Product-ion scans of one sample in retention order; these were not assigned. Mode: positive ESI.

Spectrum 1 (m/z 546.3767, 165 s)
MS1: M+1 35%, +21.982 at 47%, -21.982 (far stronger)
184.0796   100
104.1095   46
546.3744   40
487.2977   12
528.3560   8
536.3978   8
86.1003   4
185.0878   4
186.0872   4
281.0640   4

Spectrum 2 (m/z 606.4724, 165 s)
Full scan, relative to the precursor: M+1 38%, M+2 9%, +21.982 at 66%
606.4709   100
184.0815   39
104.1110   35
588.4711   18
546.3842   11
210.2579   5
258.1231   5
487.3101   5
56.0503   3
83.9633   3

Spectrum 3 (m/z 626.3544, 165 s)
104.1095   100
184.0796   89
608.4280   29
362.0983   21
606.4848   13
344.0843   5
86.0990   3
179.9822   3
266.1046   3
288.0598   3

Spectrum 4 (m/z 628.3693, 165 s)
626.4398   100
184.0777   61
362.0983   51
104.1110   50
610.4437   20
608.4487   15
86.0977   10
105.1100   10
186.0795   10
344.0947   10

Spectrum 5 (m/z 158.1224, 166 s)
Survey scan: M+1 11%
130.0676   100
77.0435   38
86.1028   38
69.0715   19
70.0467   19
74.9339   19
103.0610   19
105.0451   19
115.0620   19
153.0795   19

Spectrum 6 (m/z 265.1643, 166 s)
120.0844   100
223.9856   54
196.9718   16
103.0567   12
56.0535   8
114.0377   8
130.0628   8
136.0704   8
149.0291   8
61.0101   4

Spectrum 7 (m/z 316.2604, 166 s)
85.0303   100
256.1106   18
257.1845   18
82.9452   12
120.0813   12
155.1469   12
60.0806   6
83.9942   6
106.8649   6
124.0013   6

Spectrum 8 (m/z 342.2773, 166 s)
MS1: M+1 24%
85.0303   100
342.2798   13
60.0806   8
95.0864   8
144.1071   8
97.0714   5
107.0902   5
163.1672   5
180.1423   5
283.2072   5

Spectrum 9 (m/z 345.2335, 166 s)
85.0277   100
210.1945   100
300.2164   67
342.2668   67
55.0114   33
56.0535   33
71.0240   33
83.0898   33
123.0158   33
125.0175   33

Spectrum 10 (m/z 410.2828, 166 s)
256.2703   100
44.0496   67
238.2777   67
392.2656   67
59.9042   33
62.0242   33
80.0450   33
98.0987   33
124.0076   33
136.0376   33

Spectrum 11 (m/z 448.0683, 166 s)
332.9451   100
69.0131   50
100.9589   50
150.0465   50
182.1302   50
193.0605   50
196.1167   50
218.0271   50
305.7842   50
308.6984   50

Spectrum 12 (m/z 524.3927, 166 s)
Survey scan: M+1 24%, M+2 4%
184.0795   100
524.3961   76
104.1109   67
506.3800   12
185.0838   4
86.0976   4
258.1184   2
186.0832   2
341.3184   1
105.1113   1

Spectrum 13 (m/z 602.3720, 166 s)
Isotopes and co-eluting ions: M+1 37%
524.3897   100
184.0776   35
104.1080   19
602.3796   17
506.3769   14
262.0621   5
341.3184   3
86.0963   2
186.0889   2
264.0657   2

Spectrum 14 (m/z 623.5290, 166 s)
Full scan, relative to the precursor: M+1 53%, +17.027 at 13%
602.3762   100
623.5232   100
184.0795   40
48.0464   20
51.9257   20
67.0564   20
95.0823   20
104.9615   20
107.0873   20
162.0203   20

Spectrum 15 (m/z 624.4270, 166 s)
184.0795   100
104.1080   67
340.0370   67
606.4290   67
45.9720   33
60.0054   33
62.9819   33
183.1159   33
185.0762   33
192.9609   33

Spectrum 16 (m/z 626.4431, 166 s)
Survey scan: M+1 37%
626.4428   100
104.1109   62
184.0814   44
362.1034   25
608.4413   17
344.0814   7
361.1039   7
86.0963   3
258.1252   3
266.1113   3

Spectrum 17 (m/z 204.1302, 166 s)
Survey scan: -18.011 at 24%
86.0989   100
69.0715   8
158.1194   2
132.1046   2
44.0524   1
45.0372   1
133.0513   1

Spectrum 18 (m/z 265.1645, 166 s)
120.0828   100
86.1015   59
223.9814   44
136.0655   18
251.9890   18
196.9679   13
103.0610   9
206.7612   9
45.9739   4
59.0513   4

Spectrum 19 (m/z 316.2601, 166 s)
85.0316   100
60.0806   7
95.0878   5
120.0859   4
158.0805   4
256.1173   4
299.1265   4
316.2629   4
55.0187   2
71.0891   2

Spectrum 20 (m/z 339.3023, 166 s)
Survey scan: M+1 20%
55.0531   100
57.0363   100
83.0924   100
85.0316   100
121.1091   100
130.0676   100
135.1213   100
339.3040   100
41.0397   50
67.0564   50

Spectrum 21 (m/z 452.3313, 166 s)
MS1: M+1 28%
104.1095   100
240.1121   25
184.0795   24
86.1015   19
181.0281   19
125.0034   15
166.0685   11
60.0828   8
265.7057   8
44.0533   4

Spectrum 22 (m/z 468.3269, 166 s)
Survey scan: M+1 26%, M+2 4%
184.0776   100
86.0976   3
452.3333   3
327.2994   1
104.1109   1
125.0018   1
136.0672   1
285.2543   1

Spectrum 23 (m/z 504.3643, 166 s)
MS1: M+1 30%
184.0776   100
363.3078   18
339.0711   15
86.0989   11
76.0402   7
151.0501   7
412.0857   7
450.3150   7
461.2752   7
468.3317   7

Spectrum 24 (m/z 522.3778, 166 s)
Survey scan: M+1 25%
184.0814   100
522.3802   51
104.1095   45
504.3675   7
86.0989   3
339.3014   1
258.1207   1

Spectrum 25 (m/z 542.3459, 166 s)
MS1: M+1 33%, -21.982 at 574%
522.3802   100
184.0795   86
104.1109   30
504.3675   15
86.0976   2
542.3474   2
339.2911   2
258.1139   1
445.2920   1

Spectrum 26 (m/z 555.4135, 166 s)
184.0795   100
104.1109   6
89.0659   3
105.1128   3
179.0443   3
186.0544   3
291.9703   3
312.1451   3
340.0603   3
342.0666   3

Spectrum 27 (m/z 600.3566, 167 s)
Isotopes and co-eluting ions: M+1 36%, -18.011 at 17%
262.0575   100
104.1109   64
184.0757   47
362.0927   20
344.0944   12
582.4144   12
71.0726   8
244.0524   8
361.1146   8
45.0335   4

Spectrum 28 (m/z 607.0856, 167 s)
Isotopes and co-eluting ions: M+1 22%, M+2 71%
600.3428   100
262.0689   43
104.1095   29
184.0814   29
417.3374   29
136.0606   14
216.8211   14
227.9381   14
299.0123   14
324.6707   14

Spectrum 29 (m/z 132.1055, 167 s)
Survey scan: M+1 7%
58.0726   100
69.0704   100
117.0666   100
44.0561   86
44.9515   86
46.0397   86
46.9144   86
47.9092   86
51.9096   86
53.0273   86

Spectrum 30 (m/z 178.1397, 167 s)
178.1410   100
166.8264   17
44.0487   8
58.0651   8
60.0468   8
76.9276   8
81.0769   8
91.0572   8
97.0424   8
108.0464   8

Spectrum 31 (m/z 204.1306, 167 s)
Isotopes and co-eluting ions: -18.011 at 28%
86.0989   100
69.0715   9
44.0505   6
45.0354   2
158.1212   2
41.0388   1
43.0544   1

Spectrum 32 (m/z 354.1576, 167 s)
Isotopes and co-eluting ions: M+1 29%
86.0989   100
152.0727   23
130.0708   14
281.1416   14
69.0715   11
225.1018   11
249.1150   11
275.1299   11
292.1554   11
293.1387   11

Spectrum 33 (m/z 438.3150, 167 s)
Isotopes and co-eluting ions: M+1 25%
266.2925   100
44.0505   55
284.3105   41
364.2729   41
86.0989   28
96.9247   28
142.0328   28
155.0087   28
95.0878   14
104.1109   14

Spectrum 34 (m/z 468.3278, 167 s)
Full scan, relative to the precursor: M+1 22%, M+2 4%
184.0796   100
86.0989   3
468.3258   1
285.2544   1

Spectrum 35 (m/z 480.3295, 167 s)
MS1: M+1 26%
339.3015   100
184.0815   12
44.0515   3
95.0864   3
109.1052   3
308.3036   3
83.0886   3
265.2592   2
97.1047   2
104.1109   2

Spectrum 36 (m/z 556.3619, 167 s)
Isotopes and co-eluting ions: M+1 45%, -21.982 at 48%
339.2990   100
415.3389   44
184.0853   11
44.0515   8
104.1095   8
480.3700   8
81.0718   6
185.0858   6
247.2464   6
457.2216   6

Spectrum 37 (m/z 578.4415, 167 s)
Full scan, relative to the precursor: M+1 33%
578.4397   100
184.0796   69
104.1124   51
560.4213   21
415.3503   8
52.0463   4
86.0976   4
184.9137   4
185.0820   4
196.0145   4

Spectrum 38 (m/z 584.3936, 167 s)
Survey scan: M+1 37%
104.1081   100
578.4431   100
443.3725   60
44.0496   40
184.0796   40
44.9223   20
45.0335   20
90.0515   20
182.1057   20
216.0045   20

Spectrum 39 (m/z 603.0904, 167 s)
100.8629   100
262.0622   100
479.6526   100
90.0195   50
103.0725   50
104.1124   50
125.9921   50
135.9492   50
156.1604   50
184.0738   50

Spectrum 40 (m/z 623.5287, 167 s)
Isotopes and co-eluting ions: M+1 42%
123.0891   100
184.0777   100
52.9771   50
69.8786   50
90.8735   50
109.1022   50
127.9876   50
133.1064   50
150.0500   50
193.9266   50

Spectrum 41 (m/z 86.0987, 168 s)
41.0370   100
56.0535   100
68.0533   100
42.0351   86
44.0496   86
46.9452   86
48.0513   86
48.9980   86
53.0293   86
53.9864   86

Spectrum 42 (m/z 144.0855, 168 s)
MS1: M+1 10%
115.0590   100
144.0852   94
117.0697   63
127.0592   32
91.0558   26
77.0423   15
90.0515   12
103.0582   12
116.0637   12
128.0544   9

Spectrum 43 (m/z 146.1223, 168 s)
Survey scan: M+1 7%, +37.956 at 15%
87.0470   100
43.0185   47
60.0817   3

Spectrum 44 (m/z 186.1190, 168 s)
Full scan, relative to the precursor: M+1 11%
87.0470   100
86.0976   32
43.0194   21
56.0524   21
74.9376   21
44.0589   11
57.0692   11
66.9587   11
71.0513   11
72.8933   11

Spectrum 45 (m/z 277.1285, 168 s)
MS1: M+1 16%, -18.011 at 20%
159.0964   100
188.0747   64
130.0692   60
132.0853   44
146.0657   19
170.0676   13
231.1235   13
169.0812   10
185.1145   8
187.0911   8

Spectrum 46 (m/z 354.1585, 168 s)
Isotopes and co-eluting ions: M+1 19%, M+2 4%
152.0779   100
150.0604   68
130.0692   67
225.0976   60
159.0964   55
281.1416   54
163.0901   29
181.1057   29
292.1505   29
275.1369   23

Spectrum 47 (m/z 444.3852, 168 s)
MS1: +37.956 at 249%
444.3911   100
85.0303   60
354.9825   36
83.0912   24
150.0604   24
313.6592   24
344.0659   24
59.0740   12
77.0225   12
86.0950   12

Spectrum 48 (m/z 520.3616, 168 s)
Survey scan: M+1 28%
184.0796   100
104.1109   27
520.3588   21
510.3728   13
502.3498   6
86.0989   5
492.3612   4
258.1185   3
60.0817   1
125.0066   1

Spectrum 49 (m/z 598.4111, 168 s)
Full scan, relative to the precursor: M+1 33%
598.4128   100
184.0796   83
104.1081   79
520.3652   21
580.3882   21
262.0599   6
362.0982   6
502.3687   6
123.1344   3
124.9987   3

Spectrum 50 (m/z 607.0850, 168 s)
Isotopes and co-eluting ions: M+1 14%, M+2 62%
598.4025   100
184.0834   32
580.3917   32
104.1138   16
136.0590   16
161.9578   16
170.1299   16
178.8376   16
264.8314   16
289.2202   16

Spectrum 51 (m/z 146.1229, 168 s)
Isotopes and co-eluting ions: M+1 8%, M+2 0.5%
87.0521   100
43.0203   24
60.0827   2

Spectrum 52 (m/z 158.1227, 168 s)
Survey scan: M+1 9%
87.0468   100
86.0962   27
130.0739   27
74.9339   20
70.0678   14
77.0409   14
103.0566   14
131.0760   14
43.0286   7
44.0178   7

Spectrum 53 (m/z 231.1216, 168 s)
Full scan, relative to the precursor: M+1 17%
159.0944   100
132.0835   75
142.0645   75
130.0723   50
53.0354   25
68.0544   25
74.9375   25
76.9287   25
84.0843   25
115.9424   25

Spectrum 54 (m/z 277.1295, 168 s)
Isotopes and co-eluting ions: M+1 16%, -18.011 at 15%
159.0980   100
130.0675   49
132.0851   48
146.0638   45
188.0744   34
170.0638   33
231.1189   16
185.1142   11
187.0966   9
160.0816   8

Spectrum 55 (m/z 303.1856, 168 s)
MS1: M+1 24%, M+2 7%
159.0980   100
130.0691   77
240.1490   61
258.1611   61
97.0146   46
146.0655   46
188.0802   46
231.1146   46
303.1845   46
69.0691   31

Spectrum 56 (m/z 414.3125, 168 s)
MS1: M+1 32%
130.0531   100
147.0830   37
84.0456   23
136.0670   14
187.0774   14
66.9828   9
75.0568   9
101.0788   9
109.1036   9
204.1082   9

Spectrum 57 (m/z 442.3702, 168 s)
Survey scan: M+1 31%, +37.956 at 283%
85.0315   100
101.0746   40
107.0886   40
144.1019   40
145.0533   40
43.0599   20
60.0805   20
67.0737   20
71.0583   20
81.0705   20

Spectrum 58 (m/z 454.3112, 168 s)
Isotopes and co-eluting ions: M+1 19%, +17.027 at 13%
313.2831   100
133.0706   15
442.3634   15
57.0352   10
71.0855   10
81.0717   10
95.0877   10
173.0642   10
184.0851   10
264.0997   10

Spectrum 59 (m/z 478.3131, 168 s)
337.2901   100
313.2856   16
83.0923   6
86.1001   6
136.0638   6
165.1405   6
184.0793   6
419.2657   6
55.0593   3
69.0376   3

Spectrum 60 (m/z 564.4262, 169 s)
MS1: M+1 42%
337.2849   100
478.3509   80
564.4268   80
184.0793   60
104.1079   40
546.4162   40
73.0288   20
86.0988   20
110.1040   20
125.9904   20

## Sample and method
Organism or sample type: Homo sapiens
Instrument: ABI Sciex 6600 TripleTOF
Genotype: wild type
Material: breast cancer cells
Strain: MCF-7
This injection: sample source: MCF-7 cell; chromatography: Reversed phase; ACQUITY UPLC BEH Amide (100 x 2.1mm,1.7um); treatment: Wild-type
Project: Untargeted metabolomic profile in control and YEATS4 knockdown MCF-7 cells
